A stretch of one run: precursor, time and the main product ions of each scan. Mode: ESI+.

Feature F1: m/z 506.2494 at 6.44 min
- major, >15%: 207.093, 215.086, 243.114, 248.212, 288.921, 289.076, 291.990, 295.015, 306.962, 321.202, 337.265, 340.923, 353.207, 439.132, 442.136, 482.282, 483.752, 503.273

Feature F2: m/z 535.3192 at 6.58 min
- major, >15%: 163.107, 195.074, 218.936, 237.146, 238.148, 282.244, 295.149, 310.242, 332.215, 333.224, 337.184, 464.154, 464.292, 466.298, 491.166, 506.986, 511.324, 533.381

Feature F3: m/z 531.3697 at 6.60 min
- major, >15%: 207.099, 237.143, 259.130, 262.092, 282.242, 287.147, 293.210, 301.177, 303.215, 332.214, 449.267, 464.297, 486.360, 489.285, 493.453, 513.359, 514.352, 529.318

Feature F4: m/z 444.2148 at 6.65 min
- major, >15%: 210.054, 226.954, 254.136, 305.928, 363.155, 364.856, 367.351, 376.216, 387.178, 392.211, 405.215, 407.260, 410.227, 437.282, 439.246, 441.251, 441.761, 442.234

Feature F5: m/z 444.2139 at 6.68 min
- major, >15%: 107.965, 128.060, 188.071, 210.050, 261.152, 264.095, 351.093, 366.241, 369.249, 370.095, 400.345, 405.964, 407.242, 408.254, 441.250, 441.284, 441.750, 442.312

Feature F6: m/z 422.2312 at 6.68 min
- major, >15%: 131.047, 390.217, 391.222, 392.213
- minor, <15%: 132.050, 133.049, 140.141, 148.075, 167.028, 184.048, 189.161, 190.168, 201.958, 262.866, 288.920, 385.437, 393.216, 419.270

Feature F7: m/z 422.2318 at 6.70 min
- major, >15%: 131.048, 390.216, 391.220, 392.217
- minor, <15%: 46.010, 108.079, 132.057, 135.101, 148.073, 167.021, 186.048, 220.940, 224.194, 260.105, 280.114, 385.257, 393.219, 419.264

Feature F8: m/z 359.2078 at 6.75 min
- major, >15%: 340.319, 341.324
- minor, <15%: 104.991, 137.135, 142.116, 145.014, 183.856, 185.078, 193.878, 214.934, 282.897, 288.919, 290.920, 295.238, 314.202, 320.902, 321.209, 357.233

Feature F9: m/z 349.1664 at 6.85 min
- major, >15%: 111.117, 129.984, 149.020, 211.077, 215.095, 220.148, 235.128, 309.191, 317.687, 333.260, 337.203, 345.321, 346.332, 347.142

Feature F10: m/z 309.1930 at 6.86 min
- major, >15%: 149.947, 201.074, 221.148, 239.011, 245.168, 262.089, 263.147, 263.173, 272.167, 306.210, 307.154, 307.225, 307.265

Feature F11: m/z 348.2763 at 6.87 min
- major, >15%: 328.262, 329.264
- minor, <15%: 218.150, 309.201, 330.263

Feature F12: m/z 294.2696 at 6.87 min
- major, >15%: 95.084, 100.076, 109.062, 109.099, 111.077, 133.100, 142.121, 149.026, 158.968, 160.144, 163.105, 184.166, 198.208, 203.177, 208.172, 210.184, 222.081, 224.201

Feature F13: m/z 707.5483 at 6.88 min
- major, >15%: 348.285, 382.270, 383.273
- minor, <15%: 349.288, 384.277

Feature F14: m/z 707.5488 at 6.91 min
- major, >15%: 348.284, 382.271, 383.273
- minor, <15%: 144.042, 165.091, 202.916, 203.114, 264.929, 340.934, 349.289, 379.232, 383.373, 384.274, 385.269, 414.390, 537.310, 619.522, 620.414

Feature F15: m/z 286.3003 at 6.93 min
- major, >15%: 123.075, 133.098, 139.109, 151.102, 161.132, 177.163, 193.191, 217.193, 218.196, 235.202, 236.207, 267.879, 284.331
- minor, <15%: 135.120, 149.132, 151.149, 159.083, 162.135

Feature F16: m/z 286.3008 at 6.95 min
- major, >15%: 119.085, 123.078, 133.095, 137.095, 153.128, 217.192, 235.202, 284.291, 284.329
- minor, <15%: 95.082, 97.102, 105.069, 110.068, 121.105, 169.087, 171.171, 193.199, 218.194

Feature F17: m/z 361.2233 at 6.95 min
- major, >15%: 121.103, 122.102, 134.105, 143.019, 158.966, 185.053, 229.052, 262.150, 263.157, 286.301, 299.001, 301.211, 328.260, 329.270, 338.245, 349.022, 359.155, 359.222

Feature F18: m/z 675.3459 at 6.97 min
- major, >15%: 348.285, 349.175, 349.289, 350.182
- minor, <15%: 178.974, 241.154, 317.155, 333.954, 345.262, 350.293, 351.176, 351.223, 352.182, 400.230, 466.894, 498.377, 591.788, 673.430

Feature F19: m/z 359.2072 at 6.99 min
- major, >15%: 105.067, 122.095, 133.066, 156.936, 158.966, 166.167, 214.926, 215.124, 220.931, 269.105, 293.915, 309.184, 321.202, 322.194, 328.265, 329.265, 356.280, 357.157

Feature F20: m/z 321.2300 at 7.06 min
- major, >15%: 107.967, 135.115, 139.011, 148.084, 204.091, 231.181, 234.863, 245.078, 259.242, 260.930, 270.125, 282.900, 305.250, 315.135, 318.671, 319.101, 319.136, 319.228

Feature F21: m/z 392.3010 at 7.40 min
- major, >15%: 97.886, 150.093, 165.127, 168.914, 178.120, 221.173, 222.183, 226.912, 236.161, 237.169, 250.173, 255.112, 274.903, 276.191, 311.267, 373.200, 374.300, 390.328

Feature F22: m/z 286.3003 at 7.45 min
- major, >15%: 90.978, 97.099, 153.123, 196.210, 203.177, 207.002, 217.095, 220.940, 225.087, 243.233, 243.261, 244.231, 245.109, 253.908, 261.124, 267.902, 284.295, 284.327

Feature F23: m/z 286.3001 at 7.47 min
- major, >15%: 144.093, 149.137, 189.157, 193.792, 211.207, 220.934, 225.092, 242.960, 248.244, 253.107, 254.124, 261.143, 268.296, 268.897, 276.880, 284.292, 284.330

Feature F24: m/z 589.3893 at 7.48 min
- major, >15%: 154.077, 163.067, 175.142, 201.074, 229.145, 251.078, 279.189, 330.942, 333.203, 357.801, 362.117, 389.870, 505.311, 523.740, 573.390, 587.223, 587.314, 587.392

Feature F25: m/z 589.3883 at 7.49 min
- major, >15%: 158.960, 159.116, 182.120, 241.155, 247.205, 250.889, 273.145, 279.190, 280.192, 301.073, 319.223, 321.195, 333.203, 419.132, 452.280, 536.360, 587.379, 587.720

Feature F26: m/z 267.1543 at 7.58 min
- major, >15%: 211.207, 229.216, 247.222
- minor, <15%: 103.067, 109.104, 123.080, 123.118, 131.085, 132.981, 137.129, 149.134, 156.887, 158.186, 182.945, 189.086, 193.195, 211.152, 231.844

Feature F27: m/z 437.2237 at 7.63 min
- major, >15%: 119.087, 172.139, 213.187, 223.204, 232.132, 263.126, 276.152, 312.874, 327.194, 337.686, 354.664, 357.669, 371.164, 386.180, 434.210, 434.387, 434.897, 435.276

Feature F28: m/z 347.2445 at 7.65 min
- major, >15%: 105.071, 134.955, 150.972, 183.061, 185.935, 220.932, 225.783, 266.964, 267.160, 268.162, 276.966, 306.886, 331.261, 345.080, 345.145, 345.236

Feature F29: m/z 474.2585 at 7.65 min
- major, >15%: 170.048, 183.082, 199.140, 207.082, 210.132, 221.858, 249.047, 253.049, 263.131, 268.962, 274.817, 308.960, 330.200, 372.151, 392.050, 451.150, 472.294, 472.333

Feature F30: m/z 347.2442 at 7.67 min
- major, >15%: 139.149, 181.081, 198.977, 205.139, 212.841, 218.100, 219.216, 227.140, 237.147, 267.892, 282.334, 286.187, 290.299, 300.887, 305.239, 345.114, 345.160, 345.220

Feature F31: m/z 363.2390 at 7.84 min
- major, >15%: 135.076, 158.967, 226.949, 233.144, 234.156, 235.164, 275.163, 276.164
- minor, <15%: 133.169, 164.116, 187.088, 245.152, 274.151, 277.215, 304.197, 322.277, 345.233, 361.244

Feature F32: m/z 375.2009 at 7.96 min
- major, >15%: 307.223, 308.227
- minor, <15%: 164.994, 192.188, 197.973, 277.121, 305.172, 307.182, 307.301, 309.198, 315.078, 333.187, 359.202, 361.189, 372.895, 373.193

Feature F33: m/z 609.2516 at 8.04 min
- major, >15%: 196.118, 215.130, 307.228, 474.312, 486.243, 493.277, 507.228, 531.239, 536.235, 541.223, 550.254, 551.266, 559.235, 559.266, 560.234, 591.263, 592.256, 599.762

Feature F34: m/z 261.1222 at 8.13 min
- major, >15%: 137.104, 155.975, 171.992, 185.040, 197.981, 208.103, 256.984, 258.286, 259.085, 259.117, 259.278

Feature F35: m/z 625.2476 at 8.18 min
- major, >15%: 152.107, 158.967, 226.954, 421.241, 465.223, 466.230, 521.249, 522.272, 537.248, 538.255, 539.262, 565.251, 566.233, 566.272, 581.299, 605.483, 623.246, 623.369

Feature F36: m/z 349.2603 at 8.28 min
- major, >15%: 178.121, 182.859, 194.099, 197.044, 216.920, 279.190, 282.943, 303.229, 303.881, 307.127, 316.844, 318.824, 318.987, 347.133, 347.251

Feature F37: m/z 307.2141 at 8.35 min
- major, >15%: 172.100, 184.875, 200.854, 233.094, 245.077, 264.897, 268.084, 277.148, 305.154, 305.201

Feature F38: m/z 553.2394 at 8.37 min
- major, >15%: 90.976, 220.932, 226.948, 227.167, 234.140, 257.115, 269.141, 273.163, 292.893, 315.127, 319.218, 403.178, 419.191, 482.317, 496.278, 538.903, 551.268, 551.350

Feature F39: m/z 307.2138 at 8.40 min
- major, >15%: 75.043, 201.859, 268.146, 273.884, 305.153, 305.249
- minor, <15%: 101.000, 149.022, 175.137, 188.921, 260.262, 271.133, 282.067

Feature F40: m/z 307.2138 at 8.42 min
- major, >15%: 305.155
- minor, <15%: 100.076, 128.954, 135.117, 161.047, 199.092, 211.062, 220.949, 221.242, 233.088, 237.892, 238.897, 243.795, 245.227, 266.236, 272.877, 286.709, 287.195

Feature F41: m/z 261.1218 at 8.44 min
- major, >15%: 162.128, 180.942, 259.076, 259.113, 259.153, 259.285

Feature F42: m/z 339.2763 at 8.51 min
- major, >15%: 173.148, 180.137, 187.131, 200.860, 204.957, 208.100, 276.115, 294.308, 301.139, 336.783, 337.185, 337.276, 337.386

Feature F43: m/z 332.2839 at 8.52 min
- major, >15%: 105.070, 105.095, 122.091, 129.984, 194.127, 218.824, 231.060, 233.864, 265.182, 293.101, 330.173

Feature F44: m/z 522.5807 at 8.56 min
- major, >15%: 111.039, 112.116, 184.888, 217.078, 240.117, 249.151, 269.873, 270.318, 270.966, 273.149, 387.326, 388.840, 453.236, 455.230, 484.264, 502.594, 518.846, 520.354

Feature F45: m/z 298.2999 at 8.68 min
- major, >15%: 73.012, 116.104, 128.141, 165.163, 181.084, 184.886, 185.867, 187.008, 190.775, 221.136, 228.119, 228.230, 229.237, 233.194, 243.131, 257.248, 263.238, 269.158

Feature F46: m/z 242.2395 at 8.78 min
- major, >15%: 159.133, 224.238

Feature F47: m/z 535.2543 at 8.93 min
- major, >15%: 226.949, 259.852, 336.820, 434.248, 435.250, 436.259, 447.216, 447.245, 448.227, 463.278, 466.297, 506.234, 507.270, 508.280, 510.292, 519.282, 520.793, 525.095

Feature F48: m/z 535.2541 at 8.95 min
- major, >15%: 420.224, 433.196, 433.235, 434.237, 435.253, 436.257, 447.213, 448.215, 461.224, 463.280, 483.782, 489.260, 506.231, 507.274, 508.278, 517.250, 532.347, 533.248

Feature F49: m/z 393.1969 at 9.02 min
- major, >15%: 226.091, 241.993, 251.040, 255.936, 287.094, 291.267, 314.178, 315.167, 351.164, 390.273, 391.184, 391.280

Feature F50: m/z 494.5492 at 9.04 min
- major, >15%: 90.978, 113.058, 121.066, 194.197, 226.949, 248.869, 280.885, 288.920, 292.958, 303.215, 356.872, 362.930, 424.887, 430.946, 463.756, 467.794, 491.303, 492.795

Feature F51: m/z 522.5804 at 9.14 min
- major, >15%: 162.917, 213.888, 215.089, 230.225, 239.119, 268.867, 271.317, 288.910, 337.689, 381.290, 388.838, 445.255, 451.150, 477.207, 492.289, 507.066, 511.243, 519.271

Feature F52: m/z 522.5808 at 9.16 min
- major, >15%: 133.084, 143.034, 156.018, 177.126, 182.967, 184.887, 265.967, 270.282, 270.308, 271.329, 288.924, 309.190, 320.861, 388.857, 484.287, 498.476, 519.836, 520.329

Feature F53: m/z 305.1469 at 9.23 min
- major, >15%: 156.892, 161.025, 203.055, 235.920, 238.900, 262.854, 274.085, 282.843, 286.244, 303.105, 303.146

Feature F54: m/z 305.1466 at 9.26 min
- major, >15%: 91.054, 177.983, 186.030, 201.097, 206.962, 220.119, 280.082, 301.882, 303.104

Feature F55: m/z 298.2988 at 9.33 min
- major, >15%: 256.262, 257.264
- minor, <15%: 95.084, 164.090, 184.889, 196.207, 200.200, 250.948, 256.041, 259.127, 259.242, 275.266, 296.261

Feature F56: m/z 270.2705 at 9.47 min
- major, >15%: 103.075, 199.089, 204.914, 253.214, 267.237, 268.107

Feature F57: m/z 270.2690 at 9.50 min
- major, >15%: 45.924, 132.983, 136.072, 146.065, 158.959, 182.958, 203.114, 203.145, 208.220, 254.860

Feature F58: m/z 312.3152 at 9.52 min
- major, >15%: 133.100, 186.027, 223.052, 226.945, 242.926, 243.954, 272.085, 306.304, 310.316

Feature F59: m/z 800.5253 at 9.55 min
- major, >15%: 200.950, 217.951, 226.952, 243.168, 263.933, 294.949, 353.267, 430.915, 499.361, 521.107, 575.332, 624.516, 625.517, 627.509, 660.782, 721.535, 755.945, 798.288

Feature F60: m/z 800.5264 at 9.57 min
- major, >15%: 226.950, 362.924, 430.932, 441.291, 494.559, 600.073, 624.518, 625.524, 796.488
- minor, <15%: 90.978, 106.903, 212.110, 249.186, 388.841, 424.905, 430.902, 624.824, 776.994

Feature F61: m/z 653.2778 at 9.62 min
- major, >15%: 422.238, 450.275, 451.202, 465.228, 466.234, 503.245, 504.237, 521.296, 537.248, 549.286, 550.284, 551.276, 566.286, 575.269, 593.283, 594.288, 607.287, 635.285

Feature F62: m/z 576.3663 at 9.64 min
- major, >15%: 144.940, 177.115, 226.946, 317.213, 373.292, 376.847, 430.909, 441.890, 442.329, 442.879, 444.857, 472.355, 509.257, 562.547, 565.875, 572.347, 573.839, 574.413

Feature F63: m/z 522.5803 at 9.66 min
- major, >15%: 144.930, 177.115, 255.058, 271.321, 274.975, 295.180, 304.242, 307.846, 320.855, 371.211, 388.849, 401.965, 441.659, 455.316, 486.782, 503.300, 504.305, 505.302

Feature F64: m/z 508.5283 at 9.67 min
- major, >15%: 133.089, 137.960, 236.228, 243.112, 256.263, 257.261, 270.973, 284.289, 285.292, 306.901, 309.006, 340.357, 362.939, 372.162, 392.196, 392.251, 437.345, 441.292

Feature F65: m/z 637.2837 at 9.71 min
- major, >15%: 226.948, 362.925, 485.230, 486.221, 499.212, 503.239, 531.241, 549.281, 559.269, 560.272, 587.262, 588.269, 619.287, 620.298
- minor, <15%: 430.912, 459.219, 561.277, 569.309

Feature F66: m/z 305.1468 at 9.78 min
- major, >15%: 126.977, 190.168, 221.989, 242.870, 243.137, 244.847, 258.896, 263.903, 274.141, 286.999, 303.011, 303.100, 303.139

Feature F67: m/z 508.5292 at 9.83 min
- major, >15%: 171.059, 188.104, 256.265, 285.305, 307.287, 316.825, 371.156, 372.150, 375.186, 398.253, 415.273, 433.345, 438.235, 449.802, 463.763, 475.287, 492.557, 500.886

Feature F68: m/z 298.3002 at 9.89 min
- major, >15%: 117.956, 132.076, 184.889, 256.076, 256.268, 257.246, 274.177, 296.149, 296.179

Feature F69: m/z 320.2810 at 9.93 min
- major, >15%: 173.078, 184.886, 185.886, 195.881, 232.083, 253.870, 279.193, 281.042, 290.055, 295.323, 317.084, 317.113, 318.123, 318.163

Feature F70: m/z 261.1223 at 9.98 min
- major, >15%: 180.946, 187.057, 218.156, 227.077, 258.275, 259.078, 259.109, 259.226, 259.285

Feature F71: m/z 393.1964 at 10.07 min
- major, >15%: 145.031, 149.095, 150.055, 184.159, 191.174, 201.221, 226.947, 257.959, 310.183, 311.155, 325.092, 327.173, 362.193, 374.170, 391.160, 391.203, 391.280

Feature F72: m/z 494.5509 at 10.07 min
- major, >15%: 158.962, 203.909, 220.925, 224.884, 226.950, 233.115, 242.278, 260.118, 270.315, 280.872, 294.944, 296.817, 362.934, 380.837, 446.248, 463.272, 477.748, 479.206

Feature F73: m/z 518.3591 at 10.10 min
- major, >15%: 249.069, 305.127, 306.124, 361.194, 362.189, 417.254, 418.259, 473.317, 474.320
- minor, <15%: 79.010, 183.029, 226.954, 250.889, 268.848, 281.045, 351.190, 418.383, 461.812

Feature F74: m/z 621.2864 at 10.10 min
- major, >15%: 133.077, 150.126, 216.924, 307.225, 346.914, 431.194, 461.241, 496.302, 534.257, 547.282, 561.284, 562.279, 585.849, 593.288, 609.497, 618.364, 618.849, 619.344

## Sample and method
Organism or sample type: Cyanobacteria
MS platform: maXis
Preparation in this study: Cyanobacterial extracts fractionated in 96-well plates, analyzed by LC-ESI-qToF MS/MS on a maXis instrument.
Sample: method: LC-ESI-qToF MS/MS, maXis
Data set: Cyanobacteria
